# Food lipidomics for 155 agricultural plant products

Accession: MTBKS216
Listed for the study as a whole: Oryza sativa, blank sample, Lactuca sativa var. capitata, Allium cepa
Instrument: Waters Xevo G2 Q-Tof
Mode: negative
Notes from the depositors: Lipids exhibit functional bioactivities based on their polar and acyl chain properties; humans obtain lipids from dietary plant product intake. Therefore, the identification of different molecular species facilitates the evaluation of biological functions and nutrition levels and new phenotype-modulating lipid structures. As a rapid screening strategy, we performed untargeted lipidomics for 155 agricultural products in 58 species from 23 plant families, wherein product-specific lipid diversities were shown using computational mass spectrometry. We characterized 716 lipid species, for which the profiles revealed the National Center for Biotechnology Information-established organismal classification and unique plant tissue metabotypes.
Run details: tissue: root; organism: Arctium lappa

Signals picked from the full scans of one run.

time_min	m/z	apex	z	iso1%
5.63	876.666	1.7e2	-	-
5.63	107.025	1.6e2	-	-
5.63	898.634	4.3e2	-	-
5.63	714.627	2.9e2	-	-
5.63	856.602	2.8e2	-	-
5.63	803.572	2.1e2	-	-
5.63	148.052	1.9e2	-	-
5.63	923.595	1.4e2	-	-
5.64	874.623	2.7e2	-	-
5.64	887.712	2.0e2	-	-
5.65	1053.734	1.7e2	-	-
5.65	199.804	1.4e2	-	-
5.65	912.680	4.9e2	1	80
5.65	752.652	2.2e2	-	-
5.65	150.064	1.4e2	-	-
5.66	884.650	4.3e2	-	-
5.66	911.657	2.7e2	-	-
5.66	142.877	2.1e2	-	-
5.66	320.713	3.5e2	-	-
5.66	729.641	2.0e2	-	-
5.66	125.038	1.9e2	-	-
5.66	698.469	1.9e2	-	-
5.66	121.043	1.8e2	-	-
5.66	756.441	1.7e2	-	-
5.66	795.603	1.6e2	-	-
5.66	144.877	1.5e2	-	-
5.66	686.580	2.9e2	-	-
5.66	937.530	2.0e2	-	-
5.66	860.473	1.7e2	-	-
5.66	100.935	1.6e2	-	-
5.67	697.610	4.5e2	-	-
5.67	820.622	2.3e2	-	-
5.67	913.656	2.2e2	-	-
5.67	724.640	1.9e2	-	-
5.67	769.631	5.0e2	-	-
5.67	197.809	3.7e2	-	-
5.67	899.640	3.5e2	-	-
5.67	706.625	2.5e2	-	-
5.67	322.712	2.3e2	-	-
5.67	144.886	2.3e2	-	-
5.68	485.279	2.6e2	-	-
5.68	713.604	4.8e2	1	66
5.68	134.036	2.3e2	-	-
5.68	912.671	5.3e2	-	-
5.68	868.604	4.9e2	1	65
5.68	739.622	3.2e2	-	-
5.68	843.617	3.2e2	-	-
5.68	767.640	2.1e2	-	-
5.68	136.052	1.6e2	-	-
5.69	976.721	5.0e2	-	-
5.69	872.635	4.2e2	-	-
5.69	794.622	2.8e2	-	-
5.69	854.596	1.8e2	-	-
5.69	780.586	3.3e2	-	-
5.70	672.470	5.1e2	-	-
5.70	978.744	1.8e2	-	-
5.70	799.604	2.1e2	-	-
5.70	866.600	1.7e2	-	-
5.70	687.579	1.4e2	-	-
5.71	742.604	3.9e2	-	-
5.71	124.052	1.9e2	-	-
5.71	182.834	1.4e2	-	-
5.71	1080.739	2.7e2	-	-
5.71	938.529	1.8e2	-	-
5.71	142.881	4.6e2	-	-
5.71	841.594	2.4e2	-	-
5.72	912.661	4.9e2	-	-
5.72	798.613	3.8e2	-	-
5.72	123.058	3.8e2	-	-
5.72	968.574	2.5e2	-	-
5.72	874.611	2.0e2	-	-
5.72	320.719	1.7e2	-	-
5.72	137.009	1.6e2	-	-
5.73	713.602	4.5e2	-	-
5.73	158.973	1.4e2	-	-
5.73	850.642	3.4e2	-	-
5.73	854.588	2.8e2	-	-
5.73	888.609	1.5e2	-	-
5.73	933.683	4.0e2	1	55
5.73	793.421	2.6e2	-	-
5.73	106.043	2.0e2	-	-
5.73	137.035	1.9e2	-	-
5.74	907.679	4.9e2	-	-
5.74	850.625	3.6e2	-	-
5.74	909.611	1.8e2	-	-
5.74	698.486	1.5e2	-	-
5.74	779.583	1.5e2	-	-
5.74	968.664	3.1e2	1	64
5.74	110.040	1.6e2	-	-
5.75	917.717	3.7e2	-	-
5.75	968.598	2.1e2	-	-
5.75	136.049	2.0e2	-	-
5.75	899.648	1.4e2	-	-
5.76	914.661	1.7e2	-	-
5.76	1073.726	3.5e2	-	-
5.76	826.602	3.2e2	-	-
5.76	121.036	2.4e2	-	-
5.76	841.649	2.0e2	-	-
5.76	907.616	1.7e2	-	-
5.77	936.602	5.1e2	-	-
5.77	886.652	4.7e2	-	-
5.77	907.664	3.4e2	-	-
5.77	197.804	2.8e2	-	-
5.77	843.633	2.6e2	-	-
5.77	896.609	2.4e2	-	-
5.77	841.625	2.4e2	-	-
5.77	958.573	3.0e2	-	-
5.77	1073.736	2.8e2	-	-
5.77	691.418	2.1e2	-	-
5.77	872.664	2.1e2	-	-
5.78	696.463	5.2e2	-	-
5.78	887.633	3.0e2	-	-
5.78	937.604	2.4e2	-	-
5.78	990.557	1.6e2	-	-
5.78	123.056	1.5e2	-	-
5.79	797.604	4.5e2	-	-
5.79	910.576	2.8e2	-	-
5.79	174.952	1.6e2	-	-
5.79	320.719	3.8e2	-	-
5.80	320.709	2.2e2	-	-
5.80	322.716	2.4e2	-	-
5.80	916.719	2.4e2	-	-
5.80	908.684	2.0e2	-	-
5.80	110.035	1.4e2	-	-
5.80	886.644	4.3e2	-	-
5.80	697.478	3.9e2	-	-
5.80	797.595	3.0e2	-	-
5.80	937.534	3.0e2	-	-
5.80	100.935	2.1e2	-	-
5.80	898.624	2.0e2	-	-
5.80	960.570	1.9e2	-	-
5.80	850.638	1.5e2	-	-
5.81	902.617	1.8e2	-	-
5.81	913.668	4.8e2	-	-
5.81	137.008	3.9e2	-	-
5.81	125.034	2.1e2	-	-
5.81	923.618	1.9e2	1	90
5.81	906.612	1.7e2	-	-
5.81	182.836	1.6e2	-	-
5.82	910.590	4.2e2	-	-
5.82	696.464	4.9e2	-	-
5.83	968.582	4.2e2	-	-
5.83	746.640	1.6e2	-	-
5.83	1079.725	1.5e2	-	-
5.83	100.934	1.5e2	-	-
5.83	969.601	1.9e2	-	-
5.83	134.033	1.9e2	-	-
5.83	798.609	1.7e2	-	-
5.83	219.844	1.6e2	-	-
5.84	868.603	3.2e2	-	-
5.84	698.477	2.8e2	1	62
5.84	857.618	2.5e2	-	-
5.85	322.715	3.8e2	-	-
5.85	144.878	3.4e2	-	-
5.85	899.637	2.5e2	-	-
5.85	842.591	1.6e2	-	-
5.85	904.629	1.5e2	-	-
5.85	854.594	3.8e2	-	-
5.85	859.628	3.2e2	-	-
5.85	896.628	1.8e2	-	-
5.85	169.877	1.5e2	-	-
5.86	798.597	3.7e2	-	-
5.86	142.882	3.3e2	-	-
5.86	756.437	2.1e2	-	-
5.86	746.629	2.2e2	-	-
5.87	791.414	3.6e2	-	-
5.87	182.836	2.0e2	-	-
5.87	669.439	3.9e2	-	-
5.87	968.592	3.4e2	-	-
5.87	856.599	3.1e2	-	-
5.87	890.678	1.6e2	-	-
5.87	793.438	4.2e2	-	-
5.88	195.810	3.3e2	-	-
5.88	691.438	2.7e2	-	-
5.88	872.646	2.6e2	-	-
5.88	1057.750	2.3e2	-	-
5.88	745.621	3.9e2	-	-
5.88	882.633	3.8e2	-	-
5.88	769.424	3.1e2	-	-
5.88	869.599	1.8e2	-	-
5.88	937.528	1.8e2	-	-
5.89	673.468	3.5e2	-	-
5.89	699.494	1.7e2	-	-
5.89	781.605	1.5e2	-	-
5.89	124.050	1.4e2	-	-
5.89	814.616	1.7e2	-	-
5.89	794.434	1.4e2	-	-
5.90	719.604	2.3e2	-	-
5.90	137.005	1.9e2	-	-
5.90	703.609	2.5e2	-	-
5.90	913.672	1.7e2	-	-
5.90	712.641	3.4e2	-	-
5.90	694.424	2.9e2	-	-
5.90	144.884	2.9e2	-	-
5.90	854.618	2.5e2	-	-
5.90	914.681	1.9e2	-	-
5.91	792.602	5.3e2	-	-
5.91	696.455	3.8e2	-	-
5.91	753.636	3.5e2	-	-
5.91	794.601	3.2e2	-	-
5.91	197.807	2.5e2	-	-
5.91	770.422	1.9e2	-	-
5.91	134.037	1.6e2	-	-
5.91	762.599	3.1e2	-	-
5.91	694.471	2.7e2	-	-
5.91	199.803	1.8e2	-	-
5.92	902.640	1.7e2	-	-
5.92	769.433	2.9e2	-	-
5.92	778.656	2.4e2	-	-
5.92	158.977	2.0e2	-	-
5.92	664.625	1.8e2	-	-
5.93	927.685	4.1e2	-	-
5.93	665.627	2.1e2	-	-
5.94	897.669	2.4e2	-	-
5.95	121.037	1.9e2	-	-
5.95	877.648	1.6e2	-	-
5.96	320.714	3.1e2	-	-
5.96	691.426	2.1e2	-	-
5.96	936.610	2.6e2	-	-
5.96	935.636	2.1e2	-	-
5.98	913.662	3.1e2	-	-
5.98	1027.727	2.3e2	-	-
5.98	811.610	2.0e2	-	-
5.98	767.405	2.0e2	-	-
5.98	732.600	1.8e2	-	-
5.98	106.041	1.8e2	-	-
5.98	127.052	1.7e2	-	-
5.99	935.612	3.1e2	-	-
6.00	144.878	3.3e2	-	-
6.00	872.639	2.0e2	-	-
6.00	846.646	3.5e2	-	-
6.00	673.462	2.1e2	-	-
6.00	791.376	1.6e2	-	-
6.01	871.619	5.2e2	-	-
6.01	838.636	4.6e2	-	-
6.01	938.535	2.2e2	-	-
6.01	201.954	1.9e2	-	-
6.01	697.464	5.0e2	-	-
6.01	869.604	2.5e2	-	-
6.02	158.975	2.0e2	-	-
6.02	902.650	1.5e2	-	-
6.03	946.582	3.1e2	-	-
6.03	886.671	2.2e2	-	-
6.04	694.455	4.6e2	-	-
6.04	793.410	1.9e2	-	-
6.04	914.664	2.2e2	-	-
6.04	137.010	1.8e2	-	-
6.05	913.681	4.7e2	-	-
6.05	927.697	1.7e2	-	-
6.07	926.587	2.7e2	-	-
6.07	792.428	1.6e2	-	-
6.07	889.631	1.5e2	-	-
6.07	926.695	2.8e2	-	-
6.07	673.484	2.4e2	-	-
6.07	856.621	1.9e2	-	-
6.07	839.628	1.5e2	-	-
6.08	769.435	4.7e2	-	-
6.08	829.637	1.8e2	-	-
6.08	136.050	1.6e2	-	-
6.08	139.010	1.6e2	-	-
6.09	694.449	5.0e2	-	-
6.09	853.640	4.5e2	-	-
6.09	911.618	3.4e2	-	-
6.09	134.032	3.0e2	-	-
6.09	926.681	2.7e2	-	-
6.10	106.039	2.6e2	-	-
6.10	858.641	1.9e2	-	-
6.10	884.660	1.9e2	-	-
6.11	670.459	3.9e2	-	-
6.11	142.884	2.5e2	-	-
6.11	199.803	1.9e2	-	-
6.12	1071.721	2.8e2	-	-
6.12	886.679	2.0e2	-	-
6.12	142.879	3.9e2	-	-
6.12	912.658	2.2e2	-	-
6.12	100.935	1.8e2	-	-
6.12	1081.769	3.9e2	-	-
6.12	900.668	1.9e2	1	60
6.12	853.629	1.8e2	-	-
6.12	734.458	1.7e2	-	-
6.13	791.410	2.1e2	-	-
6.13	694.465	4.6e2	-	-
6.13	914.681	3.3e2	-	-
6.13	911.615	1.8e2	-	-
6.14	871.637	3.3e2	-	-
6.14	697.484	4.4e2	-	-
6.14	714.620	2.8e2	-	-
6.15	926.682	3.0e2	-	-
6.15	144.880	3.0e2	-	-
6.16	882.616	2.7e2	-	-
6.16	756.460	1.9e2	-	-
6.16	226.896	1.7e2	-	-
6.16	839.633	1.5e2	-	-
6.16	876.657	4.4e2	1	67
6.16	100.933	3.3e2	-	-
6.16	691.424	2.5e2	-	-
6.16	772.642	2.1e2	-	-
6.16	937.546	1.5e2	-	-
6.17	694.455	4.4e2	-	-
6.17	120.057	2.8e2	-	-
6.17	322.719	2.1e2	-	-
6.17	708.637	3.8e2	-	-
6.17	746.626	4.1e2	-	-
6.17	1005.749	2.7e2	-	-
6.17	673.454	1.6e2	-	-
6.17	127.048	1.5e2	-	-
6.18	1031.780	2.1e2	-	-
6.19	745.624	2.8e2	-	-
6.19	871.642	2.8e2	-	-
6.19	872.612	1.6e2	-	-
6.19	199.808	2.1e2	-	-
6.19	708.651	2.3e2	-	-
6.19	992.746	1.9e2	-	-
6.20	771.648	5.4e2	-	-
6.20	698.480	2.9e2	-	-
6.20	1128.731	2.1e2	-	-
6.20	125.034	1.7e2	-	-
6.20	769.421	3.8e2	-	-
6.20	876.647	3.5e2	-	-
6.20	137.033	2.4e2	-	-
6.20	670.449	2.4e2	-	-
6.20	144.884	2.2e2	-	-
6.21	694.449	4.2e2	-	-
6.21	1003.749	3.8e2	-	-
6.21	320.716	3.7e2	-	-
6.21	806.614	2.9e2	-	-
6.21	853.628	1.8e2	-	-
6.21	1127.719	2.0e2	-	-
6.21	927.679	1.6e2	-	-
6.22	991.744	2.4e2	-	-
6.22	852.655	2.2e2	-	-
6.22	940.690	1.7e2	-	-
6.22	745.637	1.5e2	-	-
6.22	849.645	4.5e2	-	-
6.22	106.040	4.1e2	-	-
6.22	1127.747	1.6e2	-	-
6.22	123.055	3.0e2	-	-
6.22	791.415	2.8e2	-	-
6.22	902.674	1.7e2	-	-
6.23	158.972	1.9e2	-	-
6.24	107.024	2.2e2	-	-
6.24	916.668	1.5e2	-	-
6.24	195.810	3.0e2	-	-
6.24	868.607	2.6e2	-	-
6.25	871.628	3.1e2	-	-
6.25	199.798	2.4e2	-	-
6.25	691.428	2.4e2	-	-
6.25	882.618	2.1e2	-	-
6.25	673.488	1.6e2	-	-
6.26	697.474	3.9e2	-	-
6.26	144.880	3.5e2	-	-
6.26	216.907	1.4e2	-	-
6.26	130.039	1.5e2	-	-
6.27	199.805	1.8e2	-	-
6.27	148.052	2.4e2	-	-
6.27	219.842	2.0e2	-	-
6.28	142.880	3.0e2	-	-
6.28	791.408	3.0e2	-	-
6.28	915.689	2.6e2	-	-
6.28	144.883	2.0e2	-	-
6.28	925.645	1.6e2	-	-
6.28	127.046	1.6e2	-	-
6.29	1029.761	3.2e2	-	-
6.29	142.885	2.2e2	-	-
6.29	485.288	1.9e2	-	-
6.29	939.623	3.1e2	-	-
6.29	197.810	4.0e2	-	-
6.29	322.714	3.1e2	-	-
6.30	691.433	2.6e2	-	-
6.31	673.472	4.1e2	-	-
6.32	672.478	4.7e2	-	-
6.32	914.690	3.4e2	-	-
6.32	158.979	2.1e2	-	-
6.32	195.812	2.8e2	-	-
6.33	109.037	4.9e2	-	-
6.33	670.458	3.2e2	-	-
6.33	257.817	1.9e2	-	-
6.33	769.426	2.7e2	-	-
6.33	868.613	2.3e2	-	-
6.34	915.695	2.2e2	-	-
6.34	691.444	1.9e2	1	62
6.34	734.459	1.9e2	-	-
6.34	106.039	3.3e2	-	-
6.34	915.682	2.5e2	-	-
6.35	199.802	1.7e2	-	-
6.35	197.802	3.2e2	-	-
6.36	871.636	2.8e2	-	-
6.36	793.422	2.6e2	-	-
6.36	856.601	2.1e2	-	-
6.36	158.975	2.1e2	-	-
6.37	694.454	3.9e2	-	-
6.37	182.831	3.3e2	-	-
6.37	883.627	2.0e2	-	-
6.37	884.646	3.1e2	-	-
6.37	123.055	2.1e2	-	-
6.37	1068.765	1.7e2	-	-
6.37	146.879	1.7e2	-	-
6.38	120.057	2.8e2	-	-
6.38	106.040	2.7e2	-	-
6.38	134.036	2.1e2	-	-
